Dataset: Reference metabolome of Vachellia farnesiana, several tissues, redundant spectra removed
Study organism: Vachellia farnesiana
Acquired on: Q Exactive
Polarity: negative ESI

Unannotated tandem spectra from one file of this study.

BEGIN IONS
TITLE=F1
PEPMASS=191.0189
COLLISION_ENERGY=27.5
57.0332 7
59.0123 2
67.0174 2
71.0126 2
85.0282 33
87.0074 47
111.0076 100
112.0109 4
112.9869 3
129.0182 6
191.0189 9
END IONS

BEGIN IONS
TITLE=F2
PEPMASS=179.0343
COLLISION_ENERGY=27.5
59.0125 19
71.0126 26
73.0281 10
85.0282 23
87.0075 100
96.9589 12
97.0281 9
99.0075 26
101.0232 12
107.0491 59
117.0182 19
121.0284 15
125.0233 15
135.0268 9
135.0443 14
151.0394 9
161.0447 58
179.0355 21
END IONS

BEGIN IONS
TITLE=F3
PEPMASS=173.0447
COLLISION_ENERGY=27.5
57.0333 3
59.0126 5
65.0131 3
67.0176 19
69.0333 5
71.0125 10
73.0282 2
81.0333 4
83.0490 3
93.0333 92
94.0365 4
109.0285 3
111.0074 3
111.0440 13
119.0239 3
131.0899 5
146.0349 5
173.0447 100
END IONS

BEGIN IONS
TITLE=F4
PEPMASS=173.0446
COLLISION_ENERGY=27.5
57.0333 4
59.0126 5
65.0132 5
67.0176 22
69.0333 5
71.0125 11
81.0333 3
83.0489 3
85.0282 3
93.0333 100
94.0367 4
111.0078 3
111.0440 14
111.0804 4
119.0240 4
146.0347 7
155.0332 3
173.0448 91
END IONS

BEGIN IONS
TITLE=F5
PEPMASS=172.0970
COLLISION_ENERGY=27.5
58.0285 2
67.0176 7
71.0125 4
93.0333 31
111.0440 4
128.1070 6
130.0863 100
131.0899 5
172.0968 16
END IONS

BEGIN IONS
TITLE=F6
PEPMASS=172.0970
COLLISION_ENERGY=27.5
58.0285 2
67.0176 5
71.0125 2
93.0333 25
111.0440 4
128.1070 7
130.0863 100
131.0898 5
144.0444 5
172.0968 16
END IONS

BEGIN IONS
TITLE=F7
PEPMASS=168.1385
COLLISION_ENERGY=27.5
58.0285 100
125.0234 5
168.1381 6
END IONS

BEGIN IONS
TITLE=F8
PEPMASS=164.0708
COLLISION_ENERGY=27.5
59.0125 4
70.0912 2
71.0125 6
72.0078 37
85.0281 3
89.0232 3
101.0233 2
121.0285 4
135.0439 3
147.0441 100
148.0476 8
150.0308 2
164.0708 49
END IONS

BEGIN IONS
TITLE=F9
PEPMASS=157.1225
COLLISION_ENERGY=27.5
59.0125 10
69.0333 1
71.0125 2
75.0074 4
84.9917 4
85.0282 1
96.9588 5
99.0073 2
111.0805 1
112.9213 2
113.0960 1
115.0023 1
127.0027 4
128.0493 1
130.0402 2
130.0654 4
139.0757 1
157.1225 100
END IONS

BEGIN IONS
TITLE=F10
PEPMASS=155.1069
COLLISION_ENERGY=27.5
58.0284 2
65.0131 2
73.0281 7
83.0125 2
83.0490 1
84.0442 3
85.0284 1
93.0333 2
96.0079 2
101.0132 2
102.0085 1
111.0440 2
113.0346 1
128.0242 1
129.0448 2
137.0963 5
140.0105 1
155.1068 100
END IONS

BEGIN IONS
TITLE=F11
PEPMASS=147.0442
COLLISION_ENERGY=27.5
59.0126 41
61.9871 23
64.0179 19
65.0132 90
65.9971 25
70.0284 14
71.0125 31
72.9918 100
75.0075 57
79.0289 21
82.0399 13
105.0447 62
106.0399 71
119.0491 15
120.0191 18
120.0555 20
121.0396 24
147.0445 92
END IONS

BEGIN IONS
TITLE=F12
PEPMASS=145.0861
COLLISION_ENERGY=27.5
50.0021 3
64.0179 3
65.0132 9
65.9973 4
77.0131 6
91.0289 4
97.0647 3
99.0803 100
100.0835 5
105.0446 2
106.0162 2
117.0335 15
118.0288 8
118.0400 23
119.0241 11
130.0271 2
145.0861 37
END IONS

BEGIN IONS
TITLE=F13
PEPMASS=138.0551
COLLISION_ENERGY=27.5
68.0127 2
94.0367 8
95.0492 5
108.0206 29
111.0077 5
120.0193 2
123.0315 100
124.0350 7
138.0550 59
END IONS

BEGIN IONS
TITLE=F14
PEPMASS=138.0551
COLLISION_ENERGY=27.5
67.0176 2
68.0128 2
70.0327 3
93.0335 2
94.0367 6
95.0489 4
108.0205 29
111.0076 5
123.0315 100
124.0349 6
138.0550 61
END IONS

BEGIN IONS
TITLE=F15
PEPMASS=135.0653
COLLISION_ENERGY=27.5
57.0332 3
59.0125 20
69.0331 2
71.0125 45
71.0488 2
73.0282 27
75.0074 3
81.0333 12
84.0204 2
85.0282 100
86.0316 4
89.0232 9
99.0437 2
101.0232 10
103.0387 7
135.0652 7
END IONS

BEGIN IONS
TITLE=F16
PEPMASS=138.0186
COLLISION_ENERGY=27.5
108.0205 76
109.0238 4
111.0075 2
138.0186 100
END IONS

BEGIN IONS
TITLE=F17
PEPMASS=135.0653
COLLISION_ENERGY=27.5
57.0331 2
59.0125 18
69.0333 2
71.0125 44
71.0488 2
73.0282 30
81.0333 9
84.0204 2
85.0282 100
86.0317 4
89.0232 7
101.0232 9
103.0388 6
135.0653 5
END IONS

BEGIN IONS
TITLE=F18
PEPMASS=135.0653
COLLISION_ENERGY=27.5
59.0125 17
69.0333 2
71.0125 40
72.0162 3
73.0282 28
81.0333 12
84.0202 3
85.0282 100
86.0315 4
87.0077 2
89.0231 8
101.0233 9
103.0389 6
106.0403 2
107.0491 4
108.0206 2
117.0546 4
135.0651 6
END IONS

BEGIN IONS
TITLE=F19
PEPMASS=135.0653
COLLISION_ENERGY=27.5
57.0331 3
59.0125 19
69.0332 2
71.0125 47
71.0489 2
73.0282 31
81.0333 11
84.0204 2
85.0282 100
86.0315 5
89.0231 9
99.0441 3
101.0233 10
103.0389 8
107.0489 2
117.0546 3
135.0653 6
END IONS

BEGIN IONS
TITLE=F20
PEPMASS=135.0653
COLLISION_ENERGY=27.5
57.0331 2
59.0125 18
69.0333 2
71.0125 44
73.0282 29
81.0332 12
84.0205 2
85.0282 100
86.0313 5
89.0231 7
101.0232 9
103.0386 7
117.0547 3
135.0653 8
END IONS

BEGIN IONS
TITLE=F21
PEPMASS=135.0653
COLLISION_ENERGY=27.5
57.0332 2
59.0125 18
69.0333 2
71.0125 47
71.0490 3
73.0282 31
81.0333 11
85.0282 100
86.0316 5
89.0231 8
99.0441 2
101.0232 10
103.0389 8
117.0545 2
135.0653 7
END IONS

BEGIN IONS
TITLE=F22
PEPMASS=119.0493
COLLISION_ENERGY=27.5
50.0022 4
64.0179 1
65.0132 14
65.9971 9
68.0128 3
70.0327 5
71.0125 1
72.9922 1
77.0133 4
79.0287 1
91.0289 6
91.0539 1
92.0131 5
92.0243 4
93.0083 6
93.0334 4
104.0245 1
119.0491 100
END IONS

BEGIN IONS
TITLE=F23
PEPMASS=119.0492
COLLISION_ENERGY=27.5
50.0022 4
50.0758 1
51.9155 1
59.0126 1
65.0132 11
65.9972 6
68.0132 1
71.0125 1
77.0133 3
91.0291 4
91.0537 1
92.0128 3
92.0242 4
93.0081 5
93.0333 5
104.0250 1
109.1151 1
119.0491 100
END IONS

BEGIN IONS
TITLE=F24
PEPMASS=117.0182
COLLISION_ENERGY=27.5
71.0126 2
73.0282 100
74.0314 3
81.0333 3
99.0076 9
117.0183 14
END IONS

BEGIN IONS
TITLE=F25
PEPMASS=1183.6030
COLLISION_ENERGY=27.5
151.0027 5
178.9979 3
226.0267 5
227.0344 3
243.0296 14
254.0218 5
255.0295 11
271.0247 64
272.0300 4
300.0273 66
301.0344 13
505.0986 100
506.1018 6
END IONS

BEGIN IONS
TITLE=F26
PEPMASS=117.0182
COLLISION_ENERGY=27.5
73.0282 100
74.0316 3
99.0075 9
99.9246 2
117.0182 13
END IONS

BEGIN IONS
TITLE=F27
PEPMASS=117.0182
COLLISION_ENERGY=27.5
59.0124 2
73.0281 100
74.0315 4
81.0332 2
90.0085 2
99.0076 9
99.9246 5
117.0183 13
END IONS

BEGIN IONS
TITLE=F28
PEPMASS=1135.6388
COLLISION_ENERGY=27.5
78.9577 28
96.9682 2
152.9949 40
171.0055 11
227.0312 2
245.0428 56
253.2170 25
481.2570 100
482.2605 8
END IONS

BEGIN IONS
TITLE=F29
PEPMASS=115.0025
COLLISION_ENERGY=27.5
59.0125 32
71.0125 100
72.0158 3
73.0396 3
74.0233 4
87.0073 10
89.0134 2
115.0028 12
END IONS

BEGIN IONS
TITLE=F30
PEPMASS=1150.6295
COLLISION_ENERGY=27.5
140.0109 3
152.9948 2
214.0480 3
277.2171 100
278.2207 4
474.2623 60
475.2660 3
END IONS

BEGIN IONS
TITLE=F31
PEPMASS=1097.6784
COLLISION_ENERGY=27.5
78.9578 6
242.0793 2
279.2328 100
280.2361 6
504.3096 76
505.3129 6
578.3477 3
END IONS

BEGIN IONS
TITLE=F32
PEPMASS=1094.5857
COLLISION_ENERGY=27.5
78.9846 3
79.9560 6
80.9639 36
94.9796 9
122.9747 3
125.0233 2
134.9747 3
148.9904 4
152.9852 5
164.9854 8
206.9963 3
225.0069 16
277.2172 7
299.0440 3
502.2938 5
503.2973 3
577.2684 100
578.2722 6
END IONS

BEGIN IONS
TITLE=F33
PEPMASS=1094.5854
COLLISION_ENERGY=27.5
78.9576 2
78.9846 3
79.9560 5
80.9639 32
94.9796 9
122.9746 3
134.9747 3
148.9905 4
152.9852 5
164.9854 7
225.0069 15
277.2171 26
278.2206 9
299.0441 3
502.2938 19
503.2972 12
577.2684 100
578.2711 6
END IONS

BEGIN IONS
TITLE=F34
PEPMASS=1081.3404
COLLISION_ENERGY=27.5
85.0282 4
101.0232 9
113.0233 4
177.1275 3
195.1380 2
221.1176 5
255.0294 3
284.0325 4
401.1813 19
443.1918 100
444.1949 6
487.1843 2
593.1508 6
END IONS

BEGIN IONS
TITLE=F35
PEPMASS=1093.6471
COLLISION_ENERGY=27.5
78.9577 7
80.9639 5
225.0069 2
242.0793 4
277.2171 100
278.2206 6
502.2938 98
503.2971 9
576.3309 4
577.2682 19
END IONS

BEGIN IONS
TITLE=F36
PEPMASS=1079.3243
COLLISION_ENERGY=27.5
83.0126 7
85.0282 2
89.0232 2
101.0232 15
113.0232 4
161.0445 2
175.1120 20
219.1022 2
399.1655 8
441.1763 100
442.1796 7
END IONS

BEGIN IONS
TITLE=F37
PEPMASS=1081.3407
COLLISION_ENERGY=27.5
151.0027 6
178.9978 4
227.0342 2
243.0296 7
255.0296 20
271.0247 41
272.0294 3
300.0273 83
301.0345 22
609.1457 100
610.1487 8
END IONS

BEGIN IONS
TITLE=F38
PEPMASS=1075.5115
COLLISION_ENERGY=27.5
85.0282 6
87.0075 9
93.0333 57
105.0334 5
111.0440 7
133.0285 31
134.0368 7
135.0442 41
137.0235 4
173.0446 31
177.0187 14
178.0262 8
179.0343 8
191.0553 39
351.0726 6
883.4472 13
901.4576 7
1075.5120 100
END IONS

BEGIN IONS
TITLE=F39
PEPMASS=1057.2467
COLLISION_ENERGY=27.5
151.0027 7
178.9977 4
227.0343 5
243.0295 8
255.0295 25
271.0246 46
272.0290 3
284.0324 8
300.0272 84
301.0345 32
463.0878 100
464.0914 7
593.1505 10
END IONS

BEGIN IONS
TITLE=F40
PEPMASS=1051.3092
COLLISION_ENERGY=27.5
93.0333 11
107.0127 9
125.0235 7
134.0363 10
151.0027 32
152.0106 11
162.0313 9
169.0135 8
173.0448 16
178.9978 37
191.0553 9
215.0707 15
275.0926 21
353.0665 8
397.0928 16
449.1450 20
601.1562 100
602.1594 10
END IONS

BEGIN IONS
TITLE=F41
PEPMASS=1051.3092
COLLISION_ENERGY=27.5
93.0333 11
107.0127 9
125.0235 7
134.0363 10
151.0027 32
152.0106 11
162.0313 9
169.0135 8
173.0448 16
178.9978 37
191.0553 9
215.0707 15
275.0926 21
353.0665 8
397.0928 16
449.1450 20
601.1562 100
602.1594 10
END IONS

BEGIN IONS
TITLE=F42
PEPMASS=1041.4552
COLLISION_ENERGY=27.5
85.0282 14
93.0334 93
133.0285 69
134.0366 18
135.0442 87
137.0235 13
173.0447 61
177.0185 23
178.0265 15
179.0343 18
191.0554 91
327.1599 14
351.0724 13
791.3845 17
817.3655 22
835.3777 15
1009.4288 40
1041.4547 100
END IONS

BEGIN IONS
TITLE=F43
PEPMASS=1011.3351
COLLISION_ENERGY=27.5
151.0026 3
178.9978 2
243.0294 6
255.0296 19
271.0246 38
272.0290 3
300.0273 75
301.0330 8
401.1815 12
609.1457 100
610.1492 11
END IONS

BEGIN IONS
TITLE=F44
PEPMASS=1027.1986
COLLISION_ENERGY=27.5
109.9999 4
139.0026 5
151.0027 4
165.9897 7
178.9979 6
243.0296 7
255.0298 8
270.0168 4
271.0247 37
287.0196 16
299.0193 16
300.0272 27
301.0346 7
316.0222 45
317.0291 13
505.0987 32
521.0934 100
522.0963 8
END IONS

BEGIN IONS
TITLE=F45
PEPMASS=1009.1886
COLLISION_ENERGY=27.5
83.0126 9
107.0127 24
151.0027 56
152.0107 12
169.0135 16
178.9978 68
193.0134 12
227.0344 10
255.0296 12
269.0089 32
271.0245 19
299.0197 9
405.0633 13
419.0406 24
601.0617 43
805.1256 100
806.1294 12
1009.1884 72
END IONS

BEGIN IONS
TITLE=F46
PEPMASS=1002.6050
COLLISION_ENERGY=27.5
78.9577 29
152.9949 41
171.0055 10
227.0312 2
245.0428 54
253.2169 22
481.2570 100
482.2607 9
END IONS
